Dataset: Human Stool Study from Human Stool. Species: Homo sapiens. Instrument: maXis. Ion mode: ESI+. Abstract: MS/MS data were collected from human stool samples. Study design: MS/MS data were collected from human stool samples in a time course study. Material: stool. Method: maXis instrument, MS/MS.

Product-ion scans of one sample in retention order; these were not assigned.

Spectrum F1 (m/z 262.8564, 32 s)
strong (>30%): 120.0798 165.1016 166.0854
medium (5-30%): 110.0691 123.0921 127.0398 136.0748 150.0535 158.0925 160.0760 164.0918 170.0247 172.1140 186.0727 197.1311 216.0324 245.1315 261.1198

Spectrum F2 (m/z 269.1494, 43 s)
strong (>30%): 120.0797 127.0405 137.0433 138.0596 162.0598 167.0820 168.0676 169.0964 179.0449 190.0913 267.1332 269.1503
medium (5-30%): 110.0702 112.0769 122.0614 167.1183 207.1146 221.1238

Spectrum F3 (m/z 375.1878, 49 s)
strong (>30%): 375.1878
medium (5-30%): 102.0558 110.0702 126.0925 130.0513 143.1198 146.0909 147.0758 170.0570 181.0557 184.0747 184.0962 195.0118 196.0974 201.1228 212.0971 226.1142 340.1393

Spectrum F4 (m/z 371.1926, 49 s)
strong (>30%): 200.1002 371.1907
medium (5-30%): 110.0721 120.0778 127.0889 146.0920 152.0700 165.1200 193.0927 194.1142 208.1088 227.1021 236.1053 264.0771 282.1413 312.1690 336.1647 369.1612

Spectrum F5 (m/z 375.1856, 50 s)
strong (>30%): 375.1844
medium (5-30%): 95.0611 126.0933 129.1045 130.0515 132.0752 142.0850 146.0933 147.0773 157.0925 159.0877 185.1131 224.1435 230.1172 269.1219 286.1359 373.1653 373.1937

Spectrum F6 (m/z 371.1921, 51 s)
strong (>30%): 371.1913
medium (5-30%): 128.0730 129.1003 134.0586 136.0772 141.0648 146.0917 152.0695 156.0743 164.0789 175.0832 200.1036 208.0992 223.1025 268.1282 311.1580 353.1875 369.1689

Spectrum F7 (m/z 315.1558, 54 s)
strong (>30%): 116.0690 136.0737 141.0654 149.0708 155.1232 158.1151 167.0810 185.0933 186.0980 195.1148 196.1183 215.1378 223.1437 225.1241 270.1260 286.1537 313.1741 315.1586

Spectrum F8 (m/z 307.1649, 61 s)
strong (>30%): 100.0752 120.0786 188.0729 207.1089 261.0856 307.1636
medium (5-30%): 103.0547 108.0447 129.1014 130.0618 152.0649 176.1063 177.0587 187.0840 193.1365 221.0946 263.1027 288.1181

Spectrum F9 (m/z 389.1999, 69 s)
strong (>30%): 128.0688 129.1044 130.0494 150.0550 188.0681 241.0791 243.1319 286.1025 387.1704 387.2006 389.1958
medium (5-30%): 147.0451 147.0727 159.0910 213.0911 230.1070 268.0922 290.1369

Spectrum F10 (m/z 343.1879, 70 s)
strong (>30%): 110.0251 123.0527 129.1017 136.0754 149.1048 150.0909 168.0754 172.0352 197.0744 201.1188 208.0972 229.1525 242.0862 285.1335 296.1961 309.1436 326.1662 341.1765

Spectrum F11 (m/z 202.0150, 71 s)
strong (>30%): 118.0649 143.0718 146.0590
medium (5-30%): 94.0673 115.0538 117.0575 120.0795 128.0523 130.0629 132.0813 142.0023 142.0631 144.0792 160.9902 170.0609 184.0036 188.0705 195.0394

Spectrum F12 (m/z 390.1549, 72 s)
strong (>30%): 150.0544 152.0688 304.1174 390.1526
medium (5-30%): 128.0716 132.0998 146.0575 151.0617 154.0842 156.0785 167.0797 172.1134 195.0750 197.1288 217.1367 232.1199 243.1329 329.1781

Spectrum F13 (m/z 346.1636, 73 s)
strong (>30%): 167.0798 185.0799 186.0917 246.1096 284.1278 285.1331 286.1352 346.1660
medium (5-30%): 109.0765 120.0841 156.0778 162.0543 168.0869 183.0796 184.0726 197.1261 226.1185 344.1847

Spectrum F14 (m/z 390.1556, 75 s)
strong (>30%): 150.0548 304.1182 390.1546
medium (5-30%): 142.0451 144.0779 153.1032 167.0844 169.1341 172.0738 172.1176 216.1178 229.1395 243.1319 272.1320 286.1056 298.1559 339.1995 388.1699

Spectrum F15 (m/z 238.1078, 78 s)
strong (>30%): 137.1060 150.0668 218.0917
medium (5-30%): 108.0442 120.0792 121.0811 131.0569 135.0514 137.0759 141.0720 147.0906 148.0726 149.0628 151.0680 176.0430 190.0970 200.0826 219.0948

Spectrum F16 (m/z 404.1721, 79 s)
strong (>30%): 150.0535 164.0696 404.1713
medium (5-30%): 102.0541 114.1005 129.1049 155.0815 157.1327 159.0735 180.0881 188.0657 198.1277 203.0700 210.0930 226.1186 276.1106 286.1008 402.2025

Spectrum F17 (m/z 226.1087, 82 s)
strong (>30%): 126.0558 140.0799 160.9909 226.1077
medium (5-30%): 96.9750 110.0697 124.0655 125.0696 129.1025 136.0770 152.0768 156.0770 161.1067 170.9815 178.9982 202.0229 207.1097 208.1090

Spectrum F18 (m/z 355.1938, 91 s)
strong (>30%): 240.1241 353.1800 355.1964
medium (5-30%): 121.0778 129.1014 132.0780 166.0907 189.1036 192.1005 194.1103 207.1158 208.0934 219.1205 236.1264 237.1344 291.1262 353.1315 353.2063

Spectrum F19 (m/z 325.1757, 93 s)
strong (>30%): 125.0707 163.0875 207.1126 210.1125 225.1232 325.1755
medium (5-30%): 101.0593 110.0646 120.0793 136.0744 150.0618 161.0678 161.1088 174.0913 175.0946 179.1220 226.1263 323.1574

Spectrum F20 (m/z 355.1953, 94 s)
strong (>30%): 355.1942
medium (5-30%): 114.0646 116.0701 119.0480 136.0758 146.0607 150.0868 163.0407 176.1094 235.1140 236.1279 240.1209 241.1328 293.1482 295.1757 309.1617 337.1811 353.1742

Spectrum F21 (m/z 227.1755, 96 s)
strong (>30%): 126.0561
medium (5-30%): 99.9710 108.0436 110.0629 116.0684 129.1023 136.0712 139.0388 155.0621 169.0804 170.9854 183.0605 183.0862 184.0558 210.0812 210.1137 211.1223 225.1223

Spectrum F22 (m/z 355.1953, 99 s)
strong (>30%): 129.1006 236.1288 240.1241 295.1778 355.1938
medium (5-30%): 102.0586 110.0683 132.0795 137.0711 176.0787 178.0952 196.0951 208.1059 218.1182 229.1534 237.1278 248.1315 296.1464

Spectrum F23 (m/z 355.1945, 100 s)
strong (>30%): 120.0825 178.0848 187.1084 191.0833 208.1366 218.1131 236.1269 295.1747 353.1773 355.1964
medium (5-30%): 129.0696 150.0900 166.0826 206.1151 260.1368 285.1045 309.1800 335.1578

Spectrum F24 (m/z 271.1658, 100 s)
strong (>30%): 148.0717 164.0715 164.9981 271.1668
medium (5-30%): 108.0769 109.0795 120.0518 120.0809 134.0618 136.0748 137.0209 152.0727 166.0716 166.0941 168.0638 171.1086 195.1098 200.1102

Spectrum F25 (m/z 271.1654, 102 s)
strong (>30%): 271.1638
medium (5-30%): 91.0567 100.0763 108.0799 129.1005 134.0612 135.0951 136.0766 141.0611 151.0883 154.0851 164.0548 165.0001 177.1092 182.1217 205.1112 234.1203 269.1525

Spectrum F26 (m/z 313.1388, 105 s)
strong (>30%): 123.0432 129.1050 136.0772 150.0549 162.0897 180.1039 192.1011 198.0199 202.1141 208.0950 210.1178 212.0974 218.0847 221.1288 236.0914 238.1468 260.0913 267.1696

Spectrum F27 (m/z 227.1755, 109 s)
strong (>30%): 126.0540 210.0751
medium (5-30%): 98.0650 105.0697 110.0574 115.0549 116.9728 129.0706 139.0387 140.0735 150.0561 152.1059 156.9986 158.0926 161.0712 164.1017 183.0930 207.0776

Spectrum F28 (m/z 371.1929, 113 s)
strong (>30%): 371.1911
medium (5-30%): 110.0739 129.1014 136.0729 166.0826 185.0955 190.0846 195.0069 200.0995 217.1264 219.0737 242.0808 283.1342 294.1095 352.1016 353.1789 369.1836 369.2090

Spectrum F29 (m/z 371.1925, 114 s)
strong (>30%): 371.1921
medium (5-30%): 129.1047 130.0502 134.0982 143.1161 146.0877 169.1003 199.1807 206.1104 207.1198 216.1200 224.0962 239.1404 240.1248 311.1696 325.1657 327.1519 369.1608

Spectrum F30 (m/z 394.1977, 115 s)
strong (>30%): 120.0809 136.0763
medium (5-30%): 121.0297 126.0535 130.0876 155.0893 163.0750 201.0508 208.0928 216.1056 217.0541 219.1452 247.1375 290.1521 309.1557 347.1826 392.1609 392.1715

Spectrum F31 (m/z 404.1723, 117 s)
strong (>30%): 304.1226 404.1714
medium (5-30%): 114.0658 150.0545 150.0929 158.0566 197.1062 200.1250 205.0616 206.0819 253.0942 269.1212 318.1181 323.1852 356.1595 385.0494 402.1254 402.1776

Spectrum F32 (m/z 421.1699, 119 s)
strong (>30%): 120.0794 136.0775 144.0815 421.1690
medium (5-30%): 129.0664 132.0690 141.0728 162.0544 167.0824 195.0811 203.0710 217.1062 266.1187 278.1106 334.1760 355.1837 361.1523 419.1872

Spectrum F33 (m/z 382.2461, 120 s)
strong (>30%): 110.0725 178.1338 223.1559
medium (5-30%): 111.0695 120.0792 123.0435 129.1016 136.0757 146.0903 146.1107 175.1190 182.0801 198.1221 213.0198 224.1579 238.1134 251.1479 380.1424

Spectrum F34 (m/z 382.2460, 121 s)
strong (>30%): 110.0715 136.0760 178.1341 223.1554 224.1568 251.1527 254.1071 380.1404
medium (5-30%): 120.0794 121.0832 155.0696 189.0829 240.1347 287.1598 302.1251 323.0951 364.1424 380.1812

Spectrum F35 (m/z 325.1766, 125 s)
strong (>30%): 207.1138 325.1754
medium (5-30%): 101.0599 107.0615 108.0432 120.0820 129.1024 130.0865 136.0784 156.1038 176.1094 177.1015 189.1012 190.0967 206.1160 208.1154 210.1141 225.1273

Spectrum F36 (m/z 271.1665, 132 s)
strong (>30%): 271.1657
medium (5-30%): 93.0551 98.0980 100.0712 107.0689 110.0709 129.1025 136.0761 154.0877 175.0887 175.1150 180.1004 183.0682 187.0865 195.0552 200.0702 210.1067 227.1153

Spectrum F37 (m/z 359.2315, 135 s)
strong (>30%): 102.0559 129.0641 129.1035 136.0743 138.0921 183.1137 197.1275 215.1375 216.1334
medium (5-30%): 130.0566 130.0839 143.1170 183.1501 184.1146 187.0731 196.1453 254.1297 262.1197

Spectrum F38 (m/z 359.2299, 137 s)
strong (>30%): 120.0782 129.0666 129.1023 141.0638 155.1193 182.1281 183.1123 196.1462 197.1293 198.1352 200.1415 201.1230 214.1548 215.1403 341.2150
medium (5-30%): 102.0547 110.0728 178.0950

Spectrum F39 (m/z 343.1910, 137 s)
strong (>30%): 129.1030 141.1025 169.0983 178.0753 186.1250 201.1201 341.1726 343.1890
medium (5-30%): 116.0700 120.0816 134.0645 136.0771 183.0623 183.1129 187.1322 199.1035 224.1000 295.1684

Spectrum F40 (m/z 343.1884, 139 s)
strong (>30%): 129.1017 141.1032 177.1023 186.1249 341.1999 343.1895
medium (5-30%): 96.0478 130.0884 155.1191 180.1009 183.1157 192.0978 201.1246 206.0815 224.0979 262.1045 297.1814 341.1744

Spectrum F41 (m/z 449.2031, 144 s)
strong (>30%): 449.1985
medium (5-30%): 110.0344 120.0805 121.0863 136.0768 143.1197 166.0901 173.1299 187.1471 192.1024 201.1285 203.0985 213.0720 221.0992 240.0891 246.1257 282.0474 447.1745

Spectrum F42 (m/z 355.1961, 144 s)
strong (>30%): 355.1981
medium (5-30%): 110.0709 116.0692 120.0833 129.1005 136.0774 166.0864 179.0963 190.0878 195.0823 204.1028 219.1128 220.1184 227.1412 240.1184 254.1385 296.1683 353.1997

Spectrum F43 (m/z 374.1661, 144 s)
strong (>30%): 356.1552 374.1675
medium (5-30%): 136.0750 138.0929 151.0747 159.0954 173.0939 175.1201 188.0713 206.0880 223.1068 272.1385 328.1558 357.1582 359.1270 372.1706 372.1802 372.2135

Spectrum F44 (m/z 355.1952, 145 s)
strong (>30%): 355.1994
medium (5-30%): 95.0606 116.0724 129.1008 150.0891 181.0972 182.0787 197.1303 207.1134 210.1217 213.0620 215.1410 222.1133 237.1288 276.1290 311.1493 337.1857 338.1891

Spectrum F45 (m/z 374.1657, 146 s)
strong (>30%): 129.1049 356.1569 374.1659
medium (5-30%): 110.0701 112.0795 136.0785 144.1022 147.0776 156.0808 177.0632 180.1059 181.0662 207.1138 242.1183 253.0804 357.1562 372.1583 372.2003

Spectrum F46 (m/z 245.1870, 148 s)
strong (>30%): 170.0597 197.0714 215.0835
medium (5-30%): 115.0548 142.0640 159.0924 168.0675 169.0770 171.0636 179.0619 180.0617 187.1013 198.0730 199.0809 216.0860
weak (<5%): 172.0521 186.0952 187.1483

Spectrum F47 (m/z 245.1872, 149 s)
strong (>30%): 170.0589 197.0712 215.0823
medium (5-30%): 120.0801 142.0679 169.0752 171.0653 180.0614 198.0748 199.0787 216.0844 225.0671
weak (<5%): 110.0731 150.0518 168.0691 179.0623 181.0676 196.0620

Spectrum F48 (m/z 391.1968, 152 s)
strong (>30%): 120.0808 121.0915 129.1031 136.0760 141.0663 150.0561 153.0633 156.0784 159.0899 164.0744 167.0788 186.0612 202.0820 208.1011 275.1884 304.1197 360.1070 389.1704

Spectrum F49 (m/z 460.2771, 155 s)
strong (>30%): 159.1136 187.1096
medium (5-30%): 129.1039 136.0747 152.0734 157.1347 160.1184 161.0922 166.0475 171.1116 185.1281 188.1109 251.1006 260.0947 300.1948 313.1949 408.2092 458.1798

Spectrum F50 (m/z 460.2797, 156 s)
strong (>30%): 159.1133 187.1090
medium (5-30%): 110.0718 130.0509 136.0728 157.1313 161.0930 173.0861 177.1091 178.0939 185.1284 215.0730 215.1387 274.1825 300.1919 332.1536 458.1653 458.2018

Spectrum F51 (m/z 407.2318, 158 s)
strong (>30%): 110.0713 120.0807 129.1029 130.0504 136.0781 147.0759 151.0875 233.1617
medium (5-30%): 130.0896 149.0601 159.0907 209.0983 226.0836 230.1424 232.1173 244.1360 275.1228 405.1697

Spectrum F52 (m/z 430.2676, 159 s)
strong (>30%): 143.1183 171.1122 228.1348
medium (5-30%): 110.0705 167.0796 171.1475 185.1655 197.1302 201.1214 203.1414 215.1376 229.1204 252.1716 260.1578 270.1808 292.1336 313.2244 428.1821

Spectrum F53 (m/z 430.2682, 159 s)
strong (>30%): 143.1182 171.1123 228.1351
medium (5-30%): 144.1214 159.0906 172.1146 185.1640 192.0732 197.1288 200.0996 201.1261 203.1391 213.1657 229.1383 243.1306 289.1349 310.1719 311.1740

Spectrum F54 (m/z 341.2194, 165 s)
strong (>30%): 120.0820 121.0809 136.0781 161.0670 164.0735 166.0877 184.0979 187.0864 205.0958 223.1039 224.0939 259.1452 265.0523 305.1514 323.1584 326.1411
medium (5-30%): 110.0698 199.1025

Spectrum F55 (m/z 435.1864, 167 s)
strong (>30%): 435.1842
medium (5-30%): 120.0816 121.0675 136.0773 156.1012 165.0560 195.0799 196.1077 200.0929 206.1197 207.1074 214.0891 223.0737 232.0986 263.1209 287.1114 361.1481 362.1523

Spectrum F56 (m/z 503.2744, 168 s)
strong (>30%): 158.0984 197.1281 201.1214 215.1385 217.0764 231.1133 243.1335 261.1464
medium (5-30%): 129.1031 130.0511 143.1183 159.0806 181.0997 187.1073 295.2189 324.1438 486.1957 487.2130

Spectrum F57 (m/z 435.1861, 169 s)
strong (>30%): 120.0824 361.1478 435.1866
medium (5-30%): 110.0698 129.1012 144.0802 158.0978 175.1215 195.0744 214.0882 223.0732 230.1452 232.1425 244.1354 245.1865 246.1210 263.1175 279.1779

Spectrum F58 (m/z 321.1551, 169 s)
strong (>30%): 160.0791 203.0919 219.1139 221.1001 319.1682 321.1556
medium (5-30%): 101.0604 114.0555 119.0596 156.0686 156.0741 161.0642 161.1070 175.0887 186.0885 204.0962 207.1122 303.1417

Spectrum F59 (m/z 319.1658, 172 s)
strong (>30%): 119.0602 219.1127 319.1655
medium (5-30%): 108.0443 110.0704 120.0823 121.0821 129.0709 131.0704 136.0750 144.1009 173.1321 195.0921 196.0961 199.0862 203.0891 220.1135 233.0934

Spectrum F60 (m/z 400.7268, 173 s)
strong (>30%): 120.0807 136.0759 188.0687
medium (5-30%): 110.0717 137.0791 143.1185 146.0644 158.0916 169.0923 171.1138 195.1142 222.1131 229.1535 237.1284 302.0675 312.1697 399.1554 399.1893
